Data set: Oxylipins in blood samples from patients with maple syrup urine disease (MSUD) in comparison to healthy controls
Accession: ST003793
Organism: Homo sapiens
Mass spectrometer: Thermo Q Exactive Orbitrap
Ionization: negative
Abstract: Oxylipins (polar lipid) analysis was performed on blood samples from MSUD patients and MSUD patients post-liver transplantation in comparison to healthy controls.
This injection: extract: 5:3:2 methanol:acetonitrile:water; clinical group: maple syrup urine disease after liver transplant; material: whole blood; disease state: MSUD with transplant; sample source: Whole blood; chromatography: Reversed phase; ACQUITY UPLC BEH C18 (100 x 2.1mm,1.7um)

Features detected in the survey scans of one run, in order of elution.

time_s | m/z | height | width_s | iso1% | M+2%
272 | 504.310 | 1.9e5 | 2 | 29 | -
272 | 700.306 | 1.2e5 | 3 | 37 | -
272 | 616.295 | 8.5e4 | 3 | 27 | -
272 | 694.289 | 5.1e4 | 3 | - | -
272 | 341.270 | 5.0e4 | 3 | - | -
272 | 624.314 | 4.8e4 | 2 | - | -
272 | 185.154 | 1.5e5 | 4 | - | -
272 | 321.174 | 5.2e4 | 5 | - | -
272 | 518.251 | 4.1e4 | 4 | - | -
272 | 608.358 | 3.7e4 | 3 | - | -
273 | 450.263 | 3.7e5 | 3 | 24 | -
273 | 720.332 | 1.2e5 | 3 | 40 | -
273 | 321.244 | 8.6e4 | 3 | - | -
273 | 419.268 | 5.9e4 | 2 | - | -
273 | 494.339 | 4.8e4 | 14 | - | -
273 | 590.250 | 4.3e4 | 2 | - | -
273 | 365.231 | 9.7e4 | 4 | - | -
273 | 497.312 | 7.2e4 | 4 | - | -
273 | 136.890 | 5.3e4 | 5 | - | -
274 | 508.199 | 3.6e5 | 2 | 24 | -
274 | 436.200 | 2.2e5 | 4 | 26 | 31
274 | 478.167 | 1.4e5 | 2 | 25 | 45
274 | 476.208 | 1.2e5 | 2 | 21 | -
274 | 476.220 | 9.8e4 | 3 | - | -
274 | 323.169 | 9.7e4 | 14 | - | -
274 | 462.227 | 9.1e4 | 3 | 48 | -
274 | 396.252 | 8.4e4 | 3 | - | -
274 | 498.191 | 7.3e4 | 2 | - | -
274 | 582.342 | 6.1e4 | 5 | - | -
274 | 523.250 | 5.8e4 | 30 | - | -
274 | 490.255 | 5.3e4 | 3 | - | -
274 | 504.188 | 5.1e4 | 3 | - | -
274 | 530.191 | 5.1e4 | 2 | - | -
274 | 332.174 | 4.5e4 | 15 | - | -
274 | 582.206 | 4.5e4 | 3 | - | -
274 | 518.159 | 3.8e4 | 3 | - | -
274 | 492.222 | 2.8e5 | 2 | 37 | 16
274 | 134.893 | 1.8e5 | 4 | - | -
274 | 493.336 | 1.2e5 | 15 | - | -
274 | 462.204 | 1.2e5 | 3 | - | -
274 | 560.210 | 8.4e4 | 3 | 40 | -
274 | 576.187 | 7.7e4 | 3 | - | -
274 | 536.198 | 7.6e4 | 3 | - | -
274 | 414.219 | 6.6e4 | 2 | - | -
274 | 108.995 | 6.5e4 | 6 | - | -
274 | 498.201 | 5.6e4 | 2 | - | -
274 | 172.889 | 4.3e4 | 115 | - | -
274 | 523.310 | 4.0e4 | 2 | - | -
274 | 528.309 | 1.7e5 | 3 | - | -
274 | 198.941 | 7.6e4 | 129 | - | -
274 | 690.418 | 7.1e4 | 3 | 56 | -
274 | 630.237 | 6.4e4 | 3 | - | -
274 | 558.237 | 6.0e4 | 3 | - | -
274 | 203.940 | 5.2e4 | 109 | - | -
274 | 173.045 | 4.7e4 | 216 | - | -
274 | 179.859 | 3.9e4 | 5 | - | -
274 | 718.289 | 3.7e4 | 2 | - | -
275 | 305.176 | 8.7e4 | 6 | - | -
275 | 303.233 | 8.4e4 | 3 | - | -
275 | 275.169 | 5.5e4 | 6 | - | -
275 | 640.293 | 7.2e4 | 2 | - | -
275 | 299.259 | 3.9e5 | 5 | 23 | -
275 | 578.302 | 2.4e5 | 3 | 35 | 31
275 | 243.196 | 2.0e5 | 3 | 19 | -
275 | 115.075 | 1.4e5 | 133 | - | -
275 | 660.255 | 1.4e5 | 2 | 41 | -
275 | 614.347 | 1.3e5 | 2 | 29 | -
275 | 131.914 | 8.3e4 | 113 | - | -
275 | 468.273 | 7.8e4 | 3 | - | -
275 | 724.306 | 7.4e4 | 3 | 38 | -
275 | 638.259 | 6.8e4 | 2 | - | -
275 | 654.237 | 6.8e4 | 2 | - | -
275 | 461.220 | 6.0e4 | 4 | - | -
275 | 582.238 | 5.6e4 | 2 | - | -
275 | 622.250 | 4.8e4 | 3 | - | -
275 | 529.312 | 4.7e4 | 2 | - | -
275 | 482.255 | 4.7e4 | 27 | - | -
275 | 702.312 | 4.3e4 | 4 | - | -
275 | 552.274 | 4.0e4 | 2 | - | -
275 | 447.143 | 3.6e4 | 3 | - | -
276 | 269.212 | 3.7e5 | 3 | 20 | -
276 | 379.156 | 2.2e5 | 9 | 20 | -
276 | 566.250 | 1.5e5 | 3 | 31 | -
276 | 183.012 | 9.7e4 | 8 | - | -
276 | 768.430 | 5.9e4 | 4 | 43 | -
276 | 438.263 | 4.4e4 | 3 | - | -
276 | 624.204 | 4.4e4 | 1 | - | -
276 | 314.168 | 8.8e4 | 8 | - | -
277 | 619.289 | 2.8e5 | 3 | 38 | 8
277 | 484.305 | 4.2e4 | 2 | - | -
277 | 700.306 | 3.2e5 | 3 | 31 | -
277 | 205.159 | 2.5e5 | 3 | 15 | -
277 | 678.311 | 1.7e5 | 2 | 46 | 19
277 | 694.289 | 1.6e5 | 2 | 33 | -
277 | 622.290 | 1.3e5 | 2 | 35 | 30
277 | 553.326 | 1.2e5 | 2 | - | -
277 | 507.320 | 7.7e4 | 2 | 33 | -
277 | 768.294 | 6.5e4 | 2 | 36 | -
277 | 141.084 | 5.2e4 | 3 | - | -
277 | 684.286 | 5.1e4 | 3 | - | -
277 | 766.415 | 4.1e4 | 5 | - | -
278 | 616.296 | 2.3e5 | 3 | 33 | -
278 | 520.268 | 1.6e5 | 3 | 25 | -
278 | 590.250 | 1.1e5 | 3 | 37 | -
278 | 608.358 | 1.0e5 | 4 | 33 | -
278 | 279.233 | 8.5e4 | 3 | - | -
278 | 578.288 | 8.2e4 | 2 | - | -
278 | 648.292 | 6.6e4 | 2 | - | -
278 | 594.303 | 6.2e4 | 2 | - | -
278 | 746.299 | 4.5e4 | 2 | - | -
278 | 762.276 | 4.4e4 | 2 | - | -
278 | 594.341 | 5.5e4 | 4 | - | -
278 | 643.289 | 4.2e4 | 2 | - | -
278 | 596.291 | 4.1e4 | 4 | - | -
278 | 347.259 | 3.7e4 | 2 | - | -
279 | 465.286 | 2.5e5 | 3 | 27 | -
279 | 746.349 | 6.5e4 | 3 | - | -
279 | 379.189 | 4.3e4 | 3 | - | -
279 | 421.227 | 3.4e5 | 3 | 21 | -
279 | 636.255 | 3.2e5 | 3 | 37 | -
279 | 630.236 | 1.7e5 | 2 | 32 | -
279 | 558.237 | 1.5e5 | 3 | 26 | 28
279 | 598.250 | 1.1e5 | 2 | 30 | -
279 | 614.259 | 1.1e5 | 3 | 54 | -
279 | 528.274 | 1.0e5 | 3 | 29 | -
279 | 600.204 | 9.7e4 | 2 | 41 | -
279 | 319.228 | 9.0e4 | 3 | 29 | -
279 | 610.373 | 7.2e4 | 4 | - | -
279 | 704.242 | 6.5e4 | 3 | - | -
279 | 620.230 | 5.8e4 | 2 | - | -
279 | 125.070 | 5.2e4 | 3 | - | -
279 | 698.225 | 4.8e4 | 2 | - | -
279 | 734.390 | 4.5e4 | 7 | - | -
279 | 650.772 | 3.8e4 | 3 | - | -
280 | 594.282 | 2.5e5 | 3 | 46 | -
280 | 255.197 | 1.2e5 | 3 | - | -
280 | 420.252 | 1.2e5 | 3 | 24 | -
280 | 656.022 | 1.0e5 | 3 | - | -
280 | 303.233 | 8.4e4 | 3 | - | -
280 | 520.385 | 6.3e4 | 2 | - | -
280 | 650.950 | 5.8e4 | 13 | - | -
280 | 584.239 | 5.6e4 | 3 | - | -
280 | 489.359 | 4.8e4 | 3 | - | -
280 | 626.224 | 3.6e4 | 2 | - | -
280 | 323.259 | 1.1e5 | 4 | 23 | -
280 | 736.404 | 4.1e4 | 11 | - | -
280 | 614.347 | 4.0e5 | 3 | 32 | -
280 | 441.253 | 2.2e5 | 3 | 23 | -
280 | 485.279 | 1.1e5 | 3 | 20 | -
280 | 317.212 | 5.5e4 | 3 | - | -
280 | 321.244 | 5.0e4 | 5 | - | -
280 | 457.236 | 4.1e4 | 2 | - | -
281 | 554.287 | 1.6e5 | 3 | 36 | -
281 | 339.254 | 5.2e4 | 5 | - | -
281 | 291.200 | 4.7e4 | 5 | - | -
281 | 566.250 | 2.9e5 | 3 | 31 | -
281 | 311.259 | 2.0e5 | 4 | 22 | -
281 | 351.252 | 6.7e4 | 3 | - | -
281 | 236.930 | 5.2e4 | 112 | - | -
281 | 223.170 | 4.2e4 | 2 | - | -
282 | 580.407 | 1.4e5 | 3 | 34 | -
282 | 188.092 | 1.2e5 | 3 | - | -
282 | 634.238 | 5.9e4 | 3 | - | -
282 | 602.324 | 4.3e4 | 2 | - | -
282 | 540.352 | 4.2e5 | 3 | 31 | -
282 | 570.284 | 3.6e5 | 3 | 33 | -
282 | 144.102 | 1.6e5 | 3 | - | -
282 | 329.270 | 1.3e5 | 3 | 21 | -
282 | 428.375 | 1.2e5 | 3 | 33 | -
282 | 612.254 | 9.6e4 | 3 | 24 | -
282 | 426.359 | 9.0e4 | 3 | - | -
282 | 462.336 | 8.5e4 | 3 | - | -
282 | 608.338 | 7.1e4 | 3 | - | -
282 | 530.324 | 4.1e4 | 3 | - | -
282 | 534.237 | 4.1e4 | 2 | - | -
282 | 606.237 | 4.0e4 | 2 | - | -
282 | 438.263 | 2.2e5 | 3 | 22 | -
282 | 692.996 | 1.4e5 | 30 | 45 | 32
282 | 389.189 | 1.1e5 | 3 | - | -
282 | 201.940 | 8.6e4 | 133 | - | -
282 | 327.254 | 7.9e4 | 4 | - | -
282 | 712.405 | 7.6e4 | 6 | 36 | -
282 | 687.277 | 7.2e4 | 3 | - | -
282 | 678.363 | 7.0e4 | 10 | 36 | -
282 | 691.002 | 6.7e4 | 27 | - | -
282 | 574.315 | 6.6e4 | 4 | 29 | -
282 | 692.001 | 6.6e4 | 19 | - | -
282 | 698.389 | 6.4e4 | 6 | - | -
282 | 708.410 | 5.8e4 | 4 | - | -
282 | 176.887 | 5.7e4 | 110 | - | -
282 | 658.335 | 5.5e4 | 3 | - | -
282 | 506.247 | 5.5e4 | 23 | - | -
282 | 664.348 | 5.5e4 | 12 | - | -
282 | 558.284 | 5.3e4 | 3 | - | -
282 | 200.940 | 5.1e4 | 121 | - | -
282 | 515.252 | 5.1e4 | 33 | - | -
282 | 175.888 | 4.5e4 | 169 | - | -
282 | 514.245 | 4.1e4 | 41 | - | -
282 | 760.405 | 4.1e4 | 12 | - | -
282 | 181.053 | 3.9e4 | 110 | - | -
282 | 776.400 | 3.6e4 | 10 | - | -
282 | 696.373 | 3.6e4 | 14 | - | -
283 | 516.232 | 2.4e5 | 3 | 24 | -
283 | 510.215 | 1.0e5 | 3 | - | -
283 | 478.235 | 4.4e4 | 3 | - | -
283 | 761.522 | 2.2e5 | 2 | 40 | -
283 | 438.216 | 1.0e5 | 3 | - | -
283 | 494.237 | 9.8e4 | 3 | 28 | -
283 | 783.504 | 5.9e4 | 2 | - | -
283 | 464.219 | 5.3e4 | 3 | - | -
283 | 578.289 | 3.9e4 | 2 | - | -
283 | 528.274 | 7.7e4 | 3 | - | -
283 | 552.331 | 5.8e4 | 3 | - | -
283 | 480.182 | 4.2e4 | 3 | - | -
284 | 520.268 | 3.3e5 | 3 | 29 | -
284 | 392.257 | 3.7e5 | 3 | 23 | -
284 | 269.212 | 3.5e5 | 4 | 17 | -
284 | 271.228 | 1.7e5 | 3 | 16 | -
284 | 498.380 | 1.7e5 | 3 | 32 | -
284 | 309.280 | 1.1e5 | 3 | - | -
284 | 555.273 | 8.9e4 | 3 | 28 | -
284 | 347.260 | 4.9e4 | 3 | - | -
284 | 696.408 | 3.8e4 | 3 | - | -
284 | 460.245 | 3.7e4 | 3 | - | -
284 | 542.250 | 3.6e4 | 2 | - | -
285 | 595.288 | 4.3e5 | 3 | 30 | 7
285 | 235.170 | 1.3e5 | 3 | - | -
285 | 662.270 | 7.9e4 | 3 | 49 | -
285 | 566.367 | 3.6e4 | 2 | - | -
285 | 284.223 | 5.2e4 | 3 | - | -
285 | 694.394 | 1.6e5 | 4 | 40 | -
285 | 664.384 | 9.1e4 | 3 | 36 | -
286 | 680.378 | 1.5e5 | 9 | 33 | 14
286 | 762.420 | 6.3e4 | 8 | 40 | -
286 | 706.394 | 9.5e4 | 9 | 44 | -
286 | 612.261 | 9.4e4 | 2 | 38 | -
286 | 584.357 | 5.4e4 | 3 | - | -
286 | 744.294 | 5.0e4 | 3 | - | -
286 | 660.286 | 3.7e4 | 2 | - | -
286 | 624.293 | 3.6e4 | 2 | - | -
286 | 507.254 | 3.6e4 | 41 | - | -
286 | 668.378 | 3.6e4 | 4 | - | -
287 | 676.306 | 2.6e5 | 3 | 30 | -
287 | 592.297 | 1.6e5 | 3 | 21 | -
287 | 339.291 | 1.5e5 | 4 | 24 | -
287 | 598.290 | 1.1e5 | 3 | - | -
287 | 654.310 | 1.1e5 | 3 | 38 | -
287 | 670.290 | 9.2e4 | 3 | 28 | -
287 | 704.379 | 8.7e4 | 8 | 34 | -
287 | 481.235 | 8.1e4 | 3 | - | -
287 | 580.303 | 5.6e4 | 2 | - | -
287 | 738.276 | 4.8e4 | 2 | - | -
287 | 430.183 | 4.7e4 | 2 | - | -
287 | 447.064 | 9.7e4 | 3 | 48 | -
287 | 415.322 | 8.3e4 | 3 | 35 | -
287 | 662.368 | 5.5e4 | 20 | - | -
287 | 461.328 | 4.1e4 | 3 | - | -
287 | 610.336 | 6.9e4 | 6 | - | -
287 | 718.394 | 6.0e4 | 14 | - | -
287 | 592.266 | 5.7e4 | 3 | - | -
287 | 523.364 | 4.9e4 | 2 | - | -
287 | 751.434 | 4.1e4 | 4 | - | -
287 | 738.421 | 4.0e4 | 9 | - | -
288 | 658.334 | 2.0e5 | 3 | 37 | -
288 | 580.321 | 7.1e4 | 2 | - | -
288 | 464.279 | 4.6e4 | 3 | - | -
288 | 507.122 | 3.9e4 | 2 | - | -
288 | 722.389 | 3.6e4 | 15 | - | -
288 | 653.388 | 3.6e4 | 2 | - | -
288 | 239.060 | 3.2e5 | 3 | - | -
288 | 223.028 | 1.9e5 | 3 | - | -
288 | 531.274 | 7.6e4 | 3 | - | -
288 | 240.059 | 4.4e4 | 3 | - | -
288 | 722.425 | 4.4e4 | 7 | - | -
289 | 546.284 | 1.9e5 | 4 | 24 | -
289 | 325.217 | 1.5e5 | 3 | 23 | -
289 | 165.040 | 1.2e5 | 4 | - | -
289 | 243.196 | 1.0e5 | 3 | - | -
289 | 408.252 | 7.4e4 | 3 | - | -
289 | 614.347 | 6.9e4 | 3 | - | -
289 | 443.349 | 6.7e4 | 3 | - | -
289 | 484.305 | 4.4e4 | 3 | - | -
289 | 241.057 | 4.0e4 | 3 | - | -
289 | 528.274 | 1.5e5 | 3 | 30 | -
289 | 343.228 | 3.5e4 | 2 | - | -
289 | 267.158 | 2.3e5 | 3 | 15 | -
289 | 323.190 | 2.0e5 | 3 | 16 | -
289 | 622.337 | 1.9e5 | 3 | 33 | -
289 | 313.151 | 6.0e4 | 3 | - | -
289 | 335.145 | 4.0e4 | 2 | - | -
289 | 518.250 | 3.9e4 | 2 | - | -
290 | 450.263 | 3.5e5 | 3 | 22 | -
290 | 606.342 | 3.2e5 | 3 | 29 | -
290 | 307.213 | 2.3e5 | 3 | 16 | -
290 | 594.342 | 2.3e5 | 3 | 31 | -
290 | 580.341 | 2.1e5 | 3 | 40 | 24
290 | 720.410 | 1.0e5 | 6 | 46 | -
290 | 674.368 | 9.5e4 | 3 | 37 | -
290 | 335.190 | 9.2e4 | 3 | - | -
290 | 329.129 | 7.0e4 | 3 | - | -
290 | 550.352 | 6.2e4 | 2 | - | -
290 | 676.346 | 5.5e4 | 3 | - | -
290 | 616.326 | 5.2e4 | 5 | - | -
290 | 602.347 | 4.6e4 | 3 | - | -
290 | 662.331 | 4.2e4 | 3 | - | -
290 | 692.379 | 4.1e4 | 10 | - | -
290 | 592.326 | 3.1e5 | 4 | 34 | -
290 | 392.258 | 1.1e5 | 3 | 27 | -
290 | 623.165 | 1.1e5 | 3 | 34 | 58
290 | 688.383 | 5.9e4 | 14 | - | -
290 | 626.369 | 5.5e4 | 3 | - | -
291 | 457.236 | 2.3e5 | 4 | 28 | -
291 | 406.273 | 1.4e5 | 3 | 21 | -
291 | 337.185 | 5.6e4 | 17 | - | -
291 | 642.363 | 4.9e4 | 4 | - | -
291 | 627.161 | 4.6e4 | 3 | - | -
291 | 249.150 | 2.0e5 | 3 | 16 | -
291 | 624.352 | 3.5e5 | 4 | 30 | -
291 | 365.270 | 2.8e5 | 3 | 24 | -
291 | 393.172 | 2.2e5 | 3 | 20 | -
291 | 507.273 | 2.0e5 | 3 | 26 | -
291 | 548.300 | 4.5e4 | 3 | - | -
292 | 520.266 | 3.4e5 | 2 | 25 | -
292 | 447.064 | 2.6e5 | 3 | 35 | 21
292 | 634.335 | 2.2e5 | 3 | 32 | -
292 | 650.368 | 1.5e5 | 8 | 40 | -
292 | 183.012 | 8.4e4 | 6 | - | -
292 | 506.324 | 8.2e4 | 2 | - | -
292 | 225.007 | 7.3e4 | 3 | - | -
292 | 588.255 | 6.1e4 | 2 | - | -
292 | 463.344 | 5.6e4 | 4 | - | -
292 | 746.425 | 5.4e4 | 14 | 43 | -
292 | 702.324 | 5.1e4 | 2 | - | -
292 | 754.452 | 4.9e4 | 8 | - | -
292 | 481.353 | 4.8e4 | 3 | - | -
292 | 558.315 | 4.6e4 | 2 | - | -
292 | 653.301 | 4.5e4 | 2 | - | -
292 | 636.352 | 4.5e4 | 9 | - | -
292 | 736.441 | 4.1e4 | 9 | - | -
292 | 556.318 | 1.1e5 | 2 | - | -
292 | 202.939 | 8.6e4 | 131 | - | -
292 | 233.154 | 8.5e4 | 4 | - | -
292 | 257.212 | 7.6e4 | 3 | - | -
292 | 224.563 | 3.9e4 | 6 | - | -
292 | 470.224 | 3.7e4 | 2 | - | -
293 | 526.294 | 3.6e5 | 3 | 32 | -
293 | 634.374 | 2.2e5 | 5 | 47 | -
293 | 677.310 | 1.2e5 | 5 | - | -
293 | 660.287 | 4.9e4 | 5 | - | -
293 | 599.292 | 4.3e4 | 4 | - | -
293 | 255.233 | 4.0e5 | 5 | 19 | -
293 | 654.311 | 2.3e5 | 4 | 44 | 21
293 | 552.295 | 2.0e5 | 3 | 30 | -
293 | 612.261 | 1.8e5 | 4 | 40 | -
293 | 584.357 | 1.6e5 | 4 | 32 | -
293 | 135.084 | 1.4e5 | 3 | - | -
293 | 557.320 | 8.0e4 | 4 | - | -
293 | 648.375 | 6.1e4 | 2 | - | -
293 | 369.301 | 6.1e4 | 4 | 38 | -
293 | 224.069 | 4.9e4 | 2 | - | -
293 | 788.510 | 4.2e4 | 3 | - | -
293 | 135.334 | 4.0e4 | 3 | - | -
293 | 583.337 | 3.7e4 | 3 | - | -
294 | 566.311 | 4.1e5 | 3 | 34 | -
294 | 496.267 | 7.1e4 | 3 | 40 | -
294 | 394.273 | 6.0e4 | 4 | - | -
294 | 588.308 | 5.0e4 | 3 | - | -
294 | 676.306 | 4.0e5 | 5 | - | -
294 | 592.297 | 3.3e5 | 4 | 29 | -
294 | 632.357 | 3.1e5 | 4 | 38 | -
294 | 460.284 | 2.6e5 | 3 | 24 | -
294 | 670.290 | 1.7e5 | 5 | 36 | -
294 | 648.351 | 1.3e5 | 4 | 39 | -
294 | 295.228 | 7.2e4 | 4 | - | -
294 | 738.277 | 5.3e4 | 4 | - | -
294 | 570.342 | 4.2e4 | 4 | - | -
295 | 624.292 | 8.6e4 | 4 | 34 | -
295 | 700.384 | 7.0e4 | 4 | 38 | -
295 | 457.237 | 2.0e5 | 4 | - | -
295 | 722.300 | 6.0e4 | 4 | - | -
295 | 688.261 | 4.4e4 | 3 | - | -
295 | 618.341 | 1.7e5 | 4 | 34 | -
295 | 598.290 | 1.4e5 | 5 | - | -
295 | 367.216 | 1.0e5 | 4 | - | -
295 | 702.398 | 8.3e4 | 5 | 37 | -
295 | 656.378 | 7.7e4 | 6 | - | -
295 | 744.294 | 7.5e4 | 5 | - | -
295 | 698.426 | 7.1e4 | 6 | 43 | -
295 | 415.322 | 5.7e4 | 3 | - | -
295 | 704.413 | 5.4e4 | 8 | - | -
295 | 580.327 | 5.3e4 | 4 | - | -
295 | 600.288 | 4.1e4 | 4 | - | -
295 | 107.033 | 4.0e4 | 100 | - | -
295 | 718.429 | 3.7e4 | 8 | - | -
296 | 476.278 | 1.7e5 | 3 | 26 | -
296 | 325.275 | 1.2e5 | 8 | 25 | -
296 | 422.268 | 4.8e4 | 2 | - | -
296 | 574.316 | 3.9e4 | 4 | - | -
296 | 621.305 | 1.6e5 | 3 | 27 | -
296 | 570.284 | 1.4e5 | 3 | - | -
